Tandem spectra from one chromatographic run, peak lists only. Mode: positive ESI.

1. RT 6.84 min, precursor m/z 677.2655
++++ over 50%: 135.0039; 409.1687; 630.0290; 184.8838; 191.0723; 230.9470; 313.2738; 344.2267; 197.1027; 218.9101.

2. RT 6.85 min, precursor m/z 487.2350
++++ over 50%: 203.1190; 401.1618; 389.6723; 148.9241; 283.0954; 189.9707; 219.1045; 161.0699; 187.0878; 421.1679.

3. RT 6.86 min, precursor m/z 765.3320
++++ over 50%: 226.9509; 685.4589; 502.2260; 206.9090; 633.4557; 138.9567; 761.5182; 548.1254; 749.5216; 385.1049.

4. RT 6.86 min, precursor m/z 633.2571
++++ over 50%: 308.0717; 184.8911; 371.1461; 432.0073; 631.4987; 371.1844; 569.0895; 431.2755; 357.2118; 543.4108.

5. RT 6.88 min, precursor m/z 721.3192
++++ over 50%: 583.2056; 149.9997; 291.0976; 142.9380; 294.9268; 371.1578; 553.3848; 536.7462; 328.3230; 336.2645.

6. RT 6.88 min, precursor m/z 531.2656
++++ over 50%: 202.8923; 185.0734; 248.0289; 521.3699; 173.9815; 529.3254; 529.4078; 276.8417; 241.1781; 179.1438.

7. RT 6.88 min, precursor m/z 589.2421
++++ over 50%: 184.8840; 383.1859; 163.0746; 172.0887; 586.8453; 586.9899; 587.4266; 273.1881; 371.1545; 177.1273.

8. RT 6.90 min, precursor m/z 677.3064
++++ over 50%: 95.0858; 212.1260; 607.3915; 141.0525; 331.2430; 182.8921; 625.0682; 661.7454; 606.2933; 269.8658.

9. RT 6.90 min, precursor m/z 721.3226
++++ over 50%: 239.0192; 229.1177; 287.8771; 380.8905; 419.8985; 294.8993; 362.9331; 202.8865; 357.1515; 578.3517.

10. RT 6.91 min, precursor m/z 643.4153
++++ over 50%: 152.9992; 137.0109; 132.9858; 367.2455; 171.0042; 283.2608; 121.0143; 184.9001; 391.2964; 641.4350.

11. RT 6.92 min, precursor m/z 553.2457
++++ over 50%: 313.1800; 265.1620; 550.6138; 544.2181; 270.1731; 239.9863. +++ 15 to 50%: 165.9436; 550.4199; 456.4007; 181.1467.

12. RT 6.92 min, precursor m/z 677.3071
++++ over 50%: 264.2651; 270.9785; 447.2335; 481.2808; 214.9645; 325.1102; 379.1135; 627.1098; 624.8691; 298.2065.

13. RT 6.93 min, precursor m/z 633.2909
++++ over 50%: 255.2043; 181.0851; 286.1979; 163.0008; 429.2936; 517.3237; 243.0917; 313.1751; 221.7816; 216.9152.

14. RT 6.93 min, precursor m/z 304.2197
++++ over 50%: 119.2062; 290.1406; 195.5856; 101.5237; 212.2332.

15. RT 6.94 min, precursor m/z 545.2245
++++ over 50%: 252.8759; 392.2418; 311.1251; 371.1613; 369.7745; 543.4023; 374.2196; 414.9944; 523.2615; 270.9785.

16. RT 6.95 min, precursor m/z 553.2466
++++ over 50%: 314.1884; 313.1783; 551.3636. +++ 15 to 50%: 117.9571; 226.9507; 349.0769; 185.0840; 256.2703; 301.1452; 551.6442.

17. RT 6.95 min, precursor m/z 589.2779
++++ over 50%: 184.8918; 165.1037; 235.1364; 252.8738; 568.5811; 175.0328; 109.0997; 138.0314; 586.6660; 521.1101.

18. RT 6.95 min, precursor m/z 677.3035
++++ over 50%: 622.3589; 592.3438; 142.9306; 185.8917; 318.8462; 339.2339; 346.7864; 573.4701; 403.8831; 417.2231.

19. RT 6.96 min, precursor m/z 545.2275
++++ over 50%: 259.1137; 385.1670; 505.8313; 459.2067; 512.3290; 193.0553; 209.0356; 413.2122; 294.7897; 487.3819.

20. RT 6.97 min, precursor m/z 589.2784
++++ over 50%: 450.1296; 199.0942; 545.4025; 155.0628; 270.9686; 302.1581; 381.1001; 587.4185; 268.8139; 587.6114.

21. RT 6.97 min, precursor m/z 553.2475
++++ over 50%: 313.1763. +++ 15 to 50%: 129.9891; 271.2340; 314.1797; 315.1840; 550.6627; 385.2882; 411.2485; 551.3520; 550.4292.

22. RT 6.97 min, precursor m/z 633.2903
++++ over 50%: 226.9533; 139.1443; 375.2058; 311.3041; 406.3192; 437.2183; 134.9969; 457.4089; 392.7661; 433.0625.

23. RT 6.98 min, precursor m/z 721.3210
++++ over 50%: 158.9631; 346.6791; 263.1177; 308.1448; 342.7401; 693.7573; 603.2732. +++ 15 to 50%: 362.8609; 184.8946; 426.1201.

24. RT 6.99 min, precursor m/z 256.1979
++++ over 50%: 102.0961; 116.1192; 119.0868. +++ 15 to 50%: 166.0643; 186.1856; 227.1429; 238.2476; 240.1437; 208.1218; 102.8759.

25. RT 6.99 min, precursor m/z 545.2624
++++ over 50%: 542.6225; 125.0965; 269.8692; 165.0911; 308.1591; 133.0891; 361.0930; 481.2856; 225.8759; 229.9984.

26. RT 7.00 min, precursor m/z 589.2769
++++ over 50%: 310.3080; 393.2044; 294.8345; 586.6764; 311.2553; 506.8843; 312.1056; 331.2215; 554.3823. +++ 15 to 50%: 576.8644.

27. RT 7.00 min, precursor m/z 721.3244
++++ over 50%: 421.7932; 217.9366; 371.1595; 719.4986; 198.9821; 247.0988; 547.3104; 447.3223; 357.1931; 446.7163.

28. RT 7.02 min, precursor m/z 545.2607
++++ over 50%: 341.3380; 209.0424; 349.1815; 252.8888; 303.1279; 272.1627; 543.2393; 543.3970; 346.7758; 207.0007.

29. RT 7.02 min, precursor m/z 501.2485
++++ over 50%: 187.9218; 123.1232; 368.2456; 499.3530; 428.3131; 446.5397; 314.6776; 494.9602; 445.2873; 297.2761.

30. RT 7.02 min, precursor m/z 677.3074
++++ over 50%: 133.0845; 162.8942; 346.1756; 243.0237; 339.8468; 327.9336; 427.1359; 525.3491; 348.7800; 415.7654.

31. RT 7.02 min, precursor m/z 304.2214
++++ over 50%: 247.1238; 122.0941; 212.2319; 289.1856; 302.2622.

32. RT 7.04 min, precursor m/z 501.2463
++++ over 50%: 389.3031; 242.0012; 373.1618; 494.2210; 499.3578; 158.9607; 186.8837; 184.8893; 463.1864; 385.3705.

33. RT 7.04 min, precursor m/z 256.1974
++++ over 50%: 224.1235; 144.1373; 177.9865; 166.9786. +++ 15 to 50%: 159.9710; 148.9800; 150.9664. ++ 4 to 15%: 232.9718.

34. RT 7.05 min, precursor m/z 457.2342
++++ over 50%: 205.2007; 303.3358; 261.1395; 135.1127; 184.8812; 457.2347; 184.1431; 219.9568; 385.2534. +++ 15 to 50%: 230.1100.

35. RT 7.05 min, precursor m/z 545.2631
++++ over 50%: 543.3784; 349.2075; 543.3366; 117.0949; 342.2542; 542.4417; 209.0502; 480.3385; 291.1349; 247.1300.

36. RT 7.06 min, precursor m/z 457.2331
++++ over 50%: 233.0963; 356.1592; 391.9542; 371.1805; 261.1265; 455.3300; 180.9138; 228.9370; 455.1941; 329.1888.

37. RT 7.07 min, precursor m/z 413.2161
++++ over 50%: 371.1596; 173.1711; 214.2560; 218.1011; 217.1029; 347.3243. +++ 15 to 50%: 184.8865; 172.0311; 210.8178; 281.1665.

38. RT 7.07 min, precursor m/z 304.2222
++++ over 50%: 212.2432. +++ 15 to 50%: 287.1482; 153.0004; 158.0761; 212.2681; 288.1406; 168.9698.

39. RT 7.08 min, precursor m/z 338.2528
++++ over 50%: 224.1264. +++ 15 to 50%: 150.0912; 195.0862; 336.2536; 108.0588; 171.1031; 217.1850; 225.1232; 119.0868. ++ 4 to 15%: 152.1110.

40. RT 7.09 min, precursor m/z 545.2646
++++ over 50%: 109.1018; 216.1215; 211.0617; 451.8709; 209.0471; 431.2998; 409.7887; 489.0178; 400.7181; 121.9093.

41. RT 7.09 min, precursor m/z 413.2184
++++ over 50%: 297.2723; 189.0090; 372.2047; 371.1672; 351.0729; 163.8556; 108.9460; 283.2526; 184.8837. +++ 15 to 50%: 389.1025.

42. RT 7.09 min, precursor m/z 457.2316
++++ over 50%: 371.1649; 236.9221. +++ 15 to 50%: 319.1093; 356.2416; 239.0775; 452.4549.

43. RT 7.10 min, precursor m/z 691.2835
++++ over 50%: 414.2931; 601.2900; 464.2231; 411.2557; 324.8733; 232.2916; 324.7872; 689.4241; 301.1729; 197.9781.

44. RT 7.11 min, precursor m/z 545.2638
++++ over 50%: 159.1312; 511.8186; 173.0819; 268.1225; 305.1440; 515.3470; 375.2519; 119.0888; 426.2761; 361.0130.

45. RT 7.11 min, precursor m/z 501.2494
++++ over 50%: 484.7053; 438.2924; 458.4862; 469.6719; 465.1840; 158.9680; 393.2157; 186.0301; 285.8342; 303.2730.

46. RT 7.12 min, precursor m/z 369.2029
++++ over 50%: 284.2952; 324.3210; 285.3066; 143.1282; 184.8865; 184.8727; 369.2081. +++ 15 to 50%: 300.0996; 132.8205.

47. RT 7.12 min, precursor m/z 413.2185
++++ over 50%: 396.4031; 173.9024; 235.9825; 370.8237; 302.0923; 312.2774; 371.1534; 399.6829; 297.2860; 345.2500.

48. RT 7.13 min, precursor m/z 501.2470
++++ over 50%: 114.9490; 341.3119; 326.2271; 459.3134; 501.2448; 495.3981; 158.9756; 278.9116; 463.1930; 284.2550.

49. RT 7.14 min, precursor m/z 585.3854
++++ over 50%: 304.2618; 305.1754. +++ 15 to 50%: 123.0414; 462.1757; 377.3058; 337.8461; 463.2245; 344.1859; 385.1788; 184.9757.

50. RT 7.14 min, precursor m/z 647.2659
++++ over 50%: 107.9677; 296.8950; 626.5765; 611.3608; 645.4867; 309.8660; 350.1562; 518.8777; 643.8160; 100.9870.

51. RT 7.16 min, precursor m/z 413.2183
++++ over 50%: 114.0842; 264.9124; 268.8693; 135.0038; 216.1419; 309.1271; 198.8639; 205.1690; 305.7979; 291.8277.

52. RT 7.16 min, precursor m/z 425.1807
++++ over 50%: 129.9938; 191.0226; 184.8945; 170.9962; 207.8431; 243.0574; 396.2049; 112.0063; 144.9914. +++ 15 to 50%: 301.1245.

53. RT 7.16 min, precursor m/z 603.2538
++++ over 50%: 149.1305; 144.0846; 564.3599; 293.1381; 251.9935; 352.7940; 205.0835; 599.4075; 120.0943; 325.2356.

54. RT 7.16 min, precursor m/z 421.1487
++++ over 50%: 171.0612. +++ 15 to 50%: 227.1306; 125.0585; 419.2255; 182.8946; 136.0232; 418.2440. ++ 4 to 15%: 307.9298.

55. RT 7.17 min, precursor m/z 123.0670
++++ over 50%: 106.0634. +++ 15 to 50%: 107.0745; 120.0791.

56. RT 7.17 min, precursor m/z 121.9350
++++ over 50%: 107.0710. +++ 15 to 50%: 120.0791; 106.0653; 108.0793; 106.9711; 105.8522; 108.8940.

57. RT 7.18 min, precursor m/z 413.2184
++++ over 50%: 121.1042; 315.1152; 289.0737; 244.9509; 397.4144; 202.8722; 364.2803; 259.0530; 362.7207; 239.9308.

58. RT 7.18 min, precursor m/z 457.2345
++++ over 50%: 199.0884; 455.7164; 419.5151; 249.8216; 230.0706; 156.9969; 107.9636; 305.1720; 102.8556; 277.1760.

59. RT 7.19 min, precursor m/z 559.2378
++++ over 50%: 184.8906; 282.2688; 243.2128; 503.0021; 326.7702; 276.9143; 380.8244; 107.9656; 181.1655; 289.0737.

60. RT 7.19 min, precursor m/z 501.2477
++++ over 50%: 463.1829; 184.8863; 123.1562; 498.9351; 119.0020; 135.0039; 185.8864; 224.0578; 158.9681; 343.1898.

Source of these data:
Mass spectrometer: maXis
This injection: material: Cyclo(tryptophyltryptophyl); method: Bruker maXis qTOF, C18, positive ESI, data-dependent MS/MS; run type: standard; extract: methanol
Project: Pretwick Phytochemical Library (NIH)
